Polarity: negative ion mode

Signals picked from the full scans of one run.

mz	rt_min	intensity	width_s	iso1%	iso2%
177.032	1.47	2.0e1	6	-	-
146.041	1.47	2.0e1	7	-	-
671.072	1.47	1.8e1	3	-	-
339.071	1.47	1.0e1	5	-	-
662.066	1.48	1.5e1	5	-	-
141.062	1.48	5.1e0	5	-	-
422.023	1.49	2.2e1	3	-	-
720.991	1.49	1.8e1	5	-	-
320.056	1.49	7.3e0	3	-	-
162.882	1.51	7.1e0	4	-	-
969.167	1.51	3.2e1	4	-	-
112.985	1.51	5.1e0	5	-	-
388.033	1.52	2.0e1	3	-	-
323.025	1.53	4.1e0	3	-	-
839.125	1.54	3.0e1	3	-	-
540.891	1.54	1.7e1	5	-	-
116.926	1.54	1.2e1	4	-	-
665.087	1.55	1.5e1	4	-	-
602.963	1.55	1.5e1	3	-	-
330.978	1.56	1.4e1	4	-	-
661.051	1.56	2.8e1	4	-	-
1023.116	1.56	2.4e1	3	-	-
813.995	1.56	1.1e1	6	-	-
1198.135	1.57	2.5e1	4	-	-
330.971	1.57	1.6e1	4	-	-
388.040	1.58	2.0e1	6	-	-
487.898	1.58	1.2e1	5	-	-
1098.059	1.59	3.2e1	2	-	-
475.937	1.59	3.0e1	3	-	-
1153.986	1.59	1.5e1	7	-	-
359.382	1.59	1.3e1	6	-	-
490.892	1.59	7.1e0	6	-	-
183.013	1.60	1.4e1	12	-	-
162.989	1.60	1.3e1	4	-	-
1140.016	1.61	2.9e1	4	-	-
261.007	1.61	2.5e1	8	-	-
436.039	1.61	2.3e1	4	-	-
734.081	1.61	2.0e1	5	-	-
1099.035	1.61	1.4e1	4	-	-
745.001	1.61	1.4e1	3	-	-
660.784	1.61	1.0e1	5	-	-
346.806	1.62	3.2e1	9	-	-
1127.013	1.62	2.8e1	7	-	-
145.050	1.62	2.7e1	4	-	-
1488.021	1.62	2.5e1	6	-	-
363.018	1.62	2.2e1	5	-	-
836.957	1.62	1.8e1	5	-	-
820.969	1.62	1.7e1	5	-	-
163.988	1.62	1.4e1	6	-	-
118.010	1.62	1.3e1	7	-	-
1141.978	1.62	1.1e1	5	-	-
876.953	1.62	1.0e1	4	-	-
1078.069	1.62	2.2e1	6	-	-
163.062	1.62	2.0e1	9	-	-
1077.067	1.62	1.8e1	5	-	-
851.912	1.63	3.2e1	3	-	-
1209.948	1.63	2.0e1	8	-	-
1138.004	1.64	3.5e1	9	-	-
1098.038	1.64	2.8e1	7	-	-
768.961	1.64	2.4e1	4	-	-
552.039	1.64	1.4e1	6	-	-
1525.977	1.64	1.4e1	4	-	-
481.893	1.64	8.1e0	5	-	-
105.960	1.64	7.1e0	4	-	-
639.088	1.65	3.3e1	6	-	-
1527.950	1.65	1.4e1	4	-	-
800.984	1.65	9.1e0	5	-	-
320.955	1.66	2.6e1	5	-	-
1117.044	1.66	1.5e1	9	-	-
852.913	1.67	3.0e1	5	-	-
842.917	1.67	1.2e1	3	-	-
663.039	1.67	7.4e0	4	-	-
440.977	1.67	2.7e1	9	-	-
359.613	1.67	2.2e1	5	-	-
1095.097	1.67	1.7e1	4	-	-
1211.949	1.67	1.4e1	4	-	-
1180.032	1.67	7.4e0	4	-	-
134.974	1.68	1.9e1	9	-	-
128.932	1.68	1.7e1	7	-	-
1094.109	1.68	1.5e1	4	-	-
552.054	1.68	1.3e1	6	-	-
763.985	1.68	1.0e1	8	-	-
745.022	1.68	1.0e1	6	-	-
1488.043	1.69	2.8e1	3	-	-
358.857	1.69	1.8e1	4	-	-
118.014	1.69	1.5e1	7	-	-
250.846	1.70	1.6e1	7	-	-
775.960	1.70	1.6e1	6	-	-
871.935	1.70	1.5e1	4	69	-
116.929	1.71	1.2e1	8	-	-
128.034	1.71	1.0e1	6	-	-
529.963	1.72	1.9e1	4	-	-
686.913	1.72	7.1e0	5	-	-
870.956	1.73	2.4e1	3	-	-
529.951	1.73	1.5e1	5	-	-
505.904	1.73	1.2e1	3	-	-
778.952	1.74	1.4e1	3	-	-
413.947	1.75	1.4e1	3	-	-
458.941	1.76	1.5e1	4	-	-
493.951	1.76	9.8e0	3	-	-
152.893	1.77	2.3e1	8	-	-
162.887	1.78	6.1e0	4	-	-
103.916	1.80	6.1e0	4	-	-
229.013	1.80	6.1e0	5	-	-
1207.345	1.85	3.3e1	6	-	-
1177.310	1.85	1.9e1	4	-	-
102.948	1.85	1.0e1	7	-	-
422.015	1.85	9.1e0	8	-	-
103.920	1.85	8.1e0	5	-	-
309.113	1.88	1.7e1	4	-	-
709.094	1.89	3.3e1	5	-	-
650.102	1.89	1.8e1	3	-	-
663.053	1.89	1.6e1	4	-	-
633.118	1.90	2.1e1	5	-	-
117.018	1.90	1.6e1	3	-	-
175.019	1.90	6.1e0	4	-	-
1061.245	1.91	6.1e0	3	-	-
338.036	1.91	6.1e0	4	-	-
520.068	1.92	2.4e1	3	-	-
116.927	1.93	1.6e1	4	-	-
146.938	1.93	9.8e0	4	-	-
229.019	1.93	6.1e0	9	-	-
183.017	1.94	1.6e1	8	-	-
422.038	1.96	8.0e0	5	-	-
673.040	1.96	3.0e0	6	-	-
116.925	1.98	1.2e1	5	-	-
1060.297	2.00	1.3e1	3	-	-
134.863	2.00	9.1e0	7	-	-
1241.345	2.00	6.1e0	5	-	-
801.754	2.00	3.0e0	3	-	-
159.893	2.01	4.1e0	3	-	-
635.100	2.02	7.1e0	2	-	-
152.899	2.03	9.9e0	12	-	-
217.994	2.04	7.1e0	4	-	-
613.130	2.05	2.8e1	4	-	-
114.052	2.05	1.6e1	2	-	-
1007.279	2.05	8.1e0	4	-	-
582.142	2.05	4.1e0	5	-	-
665.045	2.05	2.0e1	4	-	-
133.049	2.05	7.1e0	4	-	-
132.866	2.06	6.1e0	13	-	-
424.010	2.06	5.1e0	5	-	-
130.084	2.07	2.1e1	3	-	-
102.947	2.07	1.9e1	16	-	-
183.012	2.07	1.8e1	14	-	-
306.078	2.07	1.0e1	2	-	-
134.984	2.07	9.1e0	10	-	-
178.977	2.08	6.1e0	9	-	-
649.088	2.08	3.0e0	6	-	-
1387.424	2.08	2.0e0	6	-	-
777.211	2.09	2.0e1	3	-	-
1192.323	2.09	1.5e1	5	-	-
698.094	2.10	1.7e1	2	-	-
661.185	2.10	1.5e1	5	-	-
798.048	2.10	3.0e0	2	-	-
136.864	2.11	4.1e0	5	-	-
382.813	2.11	2.0e0	3	-	-
116.927	2.11	1.4e1	11	-	-
661.686	2.13	1.2e1	4	-	-
1385.376	2.13	4.1e0	8	-	-
565.037	2.14	1.2e1	3	-	-
150.910	2.14	5.1e0	4	-	-
112.980	2.14	4.1e0	5	-	-
351.054	2.14	4.1e0	3	-	-
113.024	2.14	3.0e0	5	-	-
392.014	2.15	2.4e1	3	-	-
667.169	2.16	2.0e0	4	-	-
152.892	2.16	1.0e1	8	-	-
665.069	2.16	1.0e1	4	-	-
118.990	2.16	7.1e0	5	-	-
156.885	2.16	4.9e0	2	-	-
162.978	2.17	1.0e1	5	-	-
122.032	2.17	4.1e0	4	-	-
159.890	2.18	1.0e1	5	-	-
174.874	2.18	5.1e0	4	-	-
104.926	2.18	5.1e0	3	-	-
138.012	2.19	3.0e0	4	-	-
613.128	2.20	9.1e0	5	-	-
160.885	2.21	6.9e0	3	-	-
612.139	2.22	1.6e1	9	-	-
303.070	2.22	2.9e1	3	-	-
118.992	2.22	6.1e0	5	-	-
555.997	2.22	4.1e0	5	-	-
525.948	2.22	2.0e0	5	-	-
235.923	2.23	4.1e0	3	-	-
135.044	2.24	1.6e1	3	-	-
162.889	2.24	7.2e0	5	-	-
408.032	2.25	1.1e1	4	-	-
351.075	2.25	1.0e1	3	-	-
565.030	2.28	1.0e1	5	-	-
459.998	2.30	5.1e0	6	-	-
442.959	2.31	2.0e1	5	-	-
145.927	2.31	5.1e0	5	-	-
538.109	2.32	2.6e1	3	-	-
101.023	2.32	1.1e1	2	-	-
537.102	2.33	3.1e1	4	-	-
104.930	2.33	3.0e0	5	-	-
565.011	2.34	9.8e0	4	-	-
463.060	2.34	9.2e0	2	-	-
102.947	2.36	1.6e1	3	-	-
160.887	2.36	5.1e0	6	-	-
172.859	2.36	3.0e0	4	-	-
165.907	2.37	5.1e0	2	-	-
262.846	2.37	3.0e0	4	-	-
144.899	2.37	2.0e0	4	-	-
611.132	2.38	3.2e1	8	-	-
418.085	2.38	2.6e1	3	-	-
348.099	2.38	1.4e1	2	-	-
134.863	2.39	5.1e0	4	-	-
218.869	2.39	5.1e0	9	-	-
102.950	2.40	1.4e1	11	-	-
162.897	2.40	7.1e0	5	-	-
565.036	2.40	7.1e0	3	-	-
163.038	2.41	2.5e1	3	-	-
210.949	2.41	5.1e0	4	-	-
142.940	2.42	8.1e0	2	-	-
665.062	2.43	4.1e0	6	-	-
743.024	2.43	2.0e0	5	-	-
116.924	2.44	1.8e1	5	-	-
101.024	2.45	1.1e1	5	-	-
113.023	2.45	7.1e0	3	-	-
116.929	2.48	2.2e1	5	-	-
401.982	2.48	1.4e1	3	-	-
101.934	2.49	4.4e0	4	-	-
102.947	2.51	1.9e1	6	-	-
364.036	2.52	8.1e0	3	-	-
103.918	2.55	1.1e1	6	-	-
103.054	2.56	9.2e0	3	-	-
145.924	2.56	5.1e0	3	-	-
478.009	2.58	2.0e1	4	-	-
425.027	2.58	1.3e1	4	-	-
118.987	2.58	5.1e0	3	-	-
520.925	2.59	1.0e1	4	-	-
727.168	2.59	3.0e0	4	-	-
178.977	2.60	7.1e0	4	-	-
263.852	2.60	3.0e0	4	-	-
359.021	2.61	7.1e0	6	-	-
112.988	2.63	7.1e0	5	-	-
134.984	2.64	8.1e0	9	-	-
156.071	2.65	6.1e0	5	-	-
114.055	2.66	1.1e1	3	-	-
295.088	2.66	4.1e0	4	-	-
161.042	2.67	8.7e0	5	-	-
144.893	2.67	4.1e0	7	-	-
116.928	2.68	1.9e1	13	-	-
112.980	2.69	4.1e0	6	-	-
152.894	2.70	9.7e0	6	-	-
833.289	2.70	5.1e0	6	-	-
102.947	2.71	1.9e1	22	-	-
206.965	2.71	7.1e0	5	-	-
101.944	2.71	3.0e0	6	-	-
158.886	2.71	2.0e0	4	-	-
146.078	2.72	1.3e1	3	-	-
112.986	2.72	1.0e1	5	-	-
644.101	2.72	3.0e0	3	-	-
156.941	2.73	4.1e0	5	-	-
359.011	2.74	6.0e0	4	-	-
338.087	2.75	1.7e1	4	-	-
643.113	2.75	2.0e0	4	-	-
358.017	2.76	2.6e1	8	-	-
103.923	2.76	9.1e0	5	-	-
279.951	2.77	2.0e1	3	-	-
160.035	2.77	9.1e0	2	-	-
292.954	2.77	3.0e0	2	-	-
156.895	2.78	5.1e0	8	-	-
190.925	2.78	4.1e0	5	-	-
178.973	2.79	8.1e0	5	-	-
176.845	2.79	3.0e0	4	-	-
118.993	2.82	9.1e0	4	-	-
146.936	2.82	5.2e0	4	-	-
1809.918	2.82	2.0e0	3	-	-
223.058	2.82	4.1e0	4	-	-
453.042	2.84	4.1e0	3	-	-
360.019	2.85	1.5e1	3	-	-
160.891	2.85	5.1e0	3	-	-
217.868	2.85	3.0e0	5	-	-
173.870	2.86	6.8e0	10	-	-
183.013	2.87	1.7e1	13	-	-
481.086	2.88	3.0e1	3	-	-
359.087	2.88	2.0e1	4	-	-
103.917	2.88	8.2e0	8	-	-
229.015	2.89	1.0e1	7	-	-
100.927	2.89	3.0e0	4	-	-
116.925	2.90	1.7e1	15	-	-
162.983	2.90	1.4e1	3	-	-
164.901	2.90	5.1e0	5	-	-
161.893	2.90	3.7e0	5	-	-
112.987	2.91	8.1e0	3	-	-
613.148	2.91	5.1e0	6	-	-
146.886	2.91	4.1e0	4	-	-
115.922	2.93	6.1e0	6	-	-
636.027	2.93	4.1e0	4	-	-
162.978	2.94	1.0e1	4	-	-
260.856	2.94	3.0e0	4	-	-
117.936	2.95	3.0e0	3	-	-
152.911	2.97	4.3e0	4	-	-
359.020	2.97	4.1e0	4	-	-
625.701	2.98	2.0e0	4	-	-
151.922	2.99	5.1e0	3	-	-
358.025	2.99	2.3e1	14	-	-
665.014	2.99	3.0e0	5	-	-
134.991	3.00	8.1e0	6	-	-
566.031	3.00	6.2e0	3	-	-
613.116	3.00	6.1e0	2	-	-
251.090	3.01	2.0e0	4	-	-
160.890	3.02	4.9e0	6	-	-
123.900	3.02	3.0e0	6	-	-
456.158	3.02	3.0e0	3	-	-
613.875	3.02	2.0e0	4	-	-
207.903	3.03	3.0e0	5	-	-
206.972	3.04	1.6e1	6	-	-
147.883	3.04	2.0e0	3	-	-
385.115	3.04	2.0e1	5	-	-
146.894	3.05	2.0e0	4	-	-
101.937	3.06	4.1e0	7	-	-
386.037	3.06	3.0e0	5	-	-
234.911	3.07	4.1e0	4	-	-
161.896	3.08	4.1e0	5	-	-
611.126	3.09	1.6e1	3	-	-
229.010	3.09	5.1e0	5	-	-
103.919	3.10	1.2e1	6	-	-
115.911	3.10	3.0e0	5	-	-
517.149	3.10	3.0e0	3	-	-
173.874	3.10	5.5e0	6	-	-
100.934	3.10	4.1e0	6	-	-
116.929	3.11	1.9e1	6	-	-
619.968	3.11	4.1e0	4	-	-
600.090	3.12	9.1e0	4	-	-
134.863	3.12	6.1e0	5	-	-
602.056	3.12	3.0e0	3	-	-
429.790	3.12	3.0e0	6	-	-
115.935	3.12	2.0e0	4	-	-
118.991	3.13	7.0e0	6	-	-
122.894	3.13	3.0e0	3	-	-
570.137	3.13	2.0e0	4	-	-
102.947	3.14	2.4e1	9	-	-
611.132	3.14	1.2e1	5	-	-
439.038	3.14	3.0e0	5	-	-
383.097	3.15	1.2e1	4	-	-
503.118	3.15	2.0e0	4	-	-
152.901	3.16	8.1e0	4	-	-
109.027	3.20	2.3e1	3	-	-
385.105	3.21	2.8e1	3	-	-
385.979	3.21	1.7e1	3	-	-
151.040	3.21	6.6e0	3	-	-
428.929	3.21	5.1e0	5	-	-
634.023	3.21	2.0e0	9	-	-
547.155	3.22	7.1e0	3	-	-
135.043	3.23	2.3e1	2	-	-
179.039	3.23	1.6e1	3	-	-
142.943	3.24	3.0e0	2	-	-
145.932	3.25	7.1e0	6	-	-
152.894	3.25	7.1e0	4	-	-
132.867	3.25	4.1e0	3	-	-
193.052	3.26	1.9e1	4	-	-
183.011	3.26	1.7e1	6	-	-
136.042	3.26	4.1e0	4	-	-
514.146	3.26	2.5e1	4	-	-
475.141	3.28	1.2e1	4	-	-
618.051	3.28	2.0e0	4	-	-
102.948	3.29	1.7e1	5	-	-
174.879	3.29	9.9e0	5	-	-
223.056	3.29	9.1e0	4	-	-
611.123	3.30	1.3e1	5	-	-
1091.282	3.31	1.4e1	3	-	-
101.942	3.31	6.1e0	3	-	-
598.061	3.31	3.0e0	4	-	-
434.750	3.31	2.0e0	5	-	-
112.982	3.31	6.3e0	3	-	-
655.170	3.31	2.0e0	4	-	-
118.988	3.32	6.7e0	5	-	-
116.926	3.33	2.6e1	11	-	-
306.064	3.33	5.1e0	5	-	-
125.870	3.33	3.0e0	6	-	-
841.163	3.33	2.0e0	3	-	-
218.861	3.34	1.0e1	5	-	-
103.918	3.35	8.0e0	11	-	-
479.963	3.36	6.1e0	4	-	-
371.091	3.39	1.7e1	5	-	-
641.082	3.39	7.5e0	4	-	-
861.201	3.40	3.2e1	2	-	-
978.094	3.40	3.1e1	2	-	-
576.057	3.40	1.4e1	3	-	-
345.907	3.42	3.1e1	3	-	-
920.067	3.42	3.0e1	4	-	-
311.919	3.42	1.1e1	4	-	-
306.985	3.42	1.6e1	3	-	-
845.111	3.42	7.1e0	3	-	-
504.953	3.43	1.3e1	3	-	-
285.051	3.44	2.6e1	4	-	-
519.095	3.45	1.0e1	3	-	-
146.935	3.46	8.1e0	6	-	-
102.946	3.49	2.0e1	6	-	-
206.973	3.49	1.5e1	7	-	-
103.921	3.49	9.4e0	7	-	-
118.998	3.49	5.1e0	4	-	-
160.039	3.50	2.2e1	4	-	-
145.931	3.50	6.1e0	6	-	-
162.987	3.52	9.5e0	4	-	-
389.067	3.53	2.2e1	4	-	-
